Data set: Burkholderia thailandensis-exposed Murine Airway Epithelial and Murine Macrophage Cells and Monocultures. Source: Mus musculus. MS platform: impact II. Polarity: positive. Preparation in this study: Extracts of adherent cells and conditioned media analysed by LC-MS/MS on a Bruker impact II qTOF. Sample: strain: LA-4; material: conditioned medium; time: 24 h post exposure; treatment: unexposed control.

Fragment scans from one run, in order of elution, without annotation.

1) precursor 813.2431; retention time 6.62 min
m/e = 288.086; 311.135; 369.142; 447.120; 810.451
INTENSITY = 302; 50; 212; 1000; 72

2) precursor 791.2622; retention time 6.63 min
m/e = 90.055; 114.037; 160.043; 176.071; 217.064; 220.043; 266.102; 335.106; 367.133; 425.137
INTENSITY = 15; 30; 1000; 93; 214; 58; 67; 234; 252; 739

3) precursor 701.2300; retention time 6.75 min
m/e = 90.055; 116.071; 160.043; 176.071; 200.037; 208.097; 217.064; 220.043; 234.059; 317.095; 335.106; 367.132
INTENSITY = 62; 38; 739; 61; 35; 84; 235; 78; 42; 20; 215; 1000

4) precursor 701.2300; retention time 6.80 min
m/e = 70.065; 90.055; 116.071; 160.043; 176.071; 200.038; 208.097; 217.065; 220.043; 232.064; 317.096; 335.107; 367.133
INTENSITY = 10; 71; 33; 663; 41; 34; 84; 218; 79; 42; 19; 193; 1000

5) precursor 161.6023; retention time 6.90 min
m/e = 87.026; 114.037; 115.040; 160.043
INTENSITY = 202; 1000; 89; 715

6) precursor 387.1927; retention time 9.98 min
m/e = 83.049; 119.049; 175.015; 227.047; 331.130; 387.193
INTENSITY = 80; 57; 1000; 53; 420; 379

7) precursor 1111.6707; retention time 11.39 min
m/e = 104.107; 184.073; 258.110; 507.249; 526.329; 544.340; 550.329; 566.323; 568.340; 1109.653; 1111.670
INTENSITY = 874; 1000; 25; 47; 49; 792; 51; 50; 680; 58; 987

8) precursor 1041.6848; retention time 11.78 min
m/e = 104.107; 184.073; 258.111; 478.329; 496.340; 528.345; 546.356; 1041.685
INTENSITY = 717; 1000; 35; 55; 741; 41; 576; 929

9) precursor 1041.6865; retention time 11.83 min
m/e = 104.107; 184.074; 459.248; 496.341; 518.322; 522.354; 544.338; 546.356; 1039.669; 1041.687
INTENSITY = 568; 1000; 32; 452; 38; 34; 36; 327; 70; 608

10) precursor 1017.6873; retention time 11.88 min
m/e = 184.074; 496.340; 522.355; 1017.685
INTENSITY = 1000; 183; 68; 331

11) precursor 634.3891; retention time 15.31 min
m/e = 70.065; 160.043; 217.065; 282.279; 335.106; 634.386
INTENSITY = 53; 160; 536; 1000; 469; 405

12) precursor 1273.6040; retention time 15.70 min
m/e = 525.180; 581.243; 637.305; 1273.604
INTENSITY = 23; 400; 1000; 560

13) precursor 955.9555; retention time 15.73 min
m/e = 525.180; 581.243; 637.305
INTENSITY = 22; 289; 1000

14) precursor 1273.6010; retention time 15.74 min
m/e = 581.243; 637.305; 638.308; 1273.601
INTENSITY = 158; 1000; 364; 311

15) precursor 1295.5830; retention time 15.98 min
m/e = 659.286; 660.289; 977.934; 1295.583
INTENSITY = 1000; 379; 231; 589

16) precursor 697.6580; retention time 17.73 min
m/e = 86.096; 184.073; 360.323
INTENSITY = 32; 701; 1000

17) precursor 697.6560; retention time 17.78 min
m/e = 86.097; 184.074; 360.324
INTENSITY = 37; 1000; 627

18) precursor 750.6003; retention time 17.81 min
m/e = 184.073; 301.141; 413.265; 748.571
INTENSITY = 143; 153; 1000; 25

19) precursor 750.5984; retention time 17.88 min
m/e = 184.074; 301.141; 413.266; 747.568
INTENSITY = 203; 140; 1000; 36

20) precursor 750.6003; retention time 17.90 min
m/e = 184.074; 301.142; 413.267; 747.572
INTENSITY = 216; 120; 1000; 32

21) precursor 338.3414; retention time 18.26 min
m/e = 83.085; 95.085; 97.101; 109.101; 121.101; 139.111; 184.074; 338.341
INTENSITY = 196; 97; 198; 92; 85; 51; 87; 1000

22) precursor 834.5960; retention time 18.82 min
m/e = 86.096; 184.073; 649.513; 832.579; 834.597
INTENSITY = 91; 1000; 39; 203; 178

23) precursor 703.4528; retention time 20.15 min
m/e = 86.096; 184.074; 703.454
INTENSITY = 33; 695; 1000

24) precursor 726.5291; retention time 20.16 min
m/e = 86.096; 119.085; 146.982; 681.471; 726.530
INTENSITY = 31; 1000; 61; 109; 337

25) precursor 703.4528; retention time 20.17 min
m/e = 86.096; 184.074; 703.454
INTENSITY = 21; 595; 1000

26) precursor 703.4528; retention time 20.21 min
m/e = 86.096; 184.073; 703.454
INTENSITY = 22; 1000; 443

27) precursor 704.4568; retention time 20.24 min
m/e = 86.096; 184.074; 704.458
INTENSITY = 16; 1000; 171

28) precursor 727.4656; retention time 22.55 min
m/e = 184.073; 685.434; 725.555
INTENSITY = 152; 1000; 146
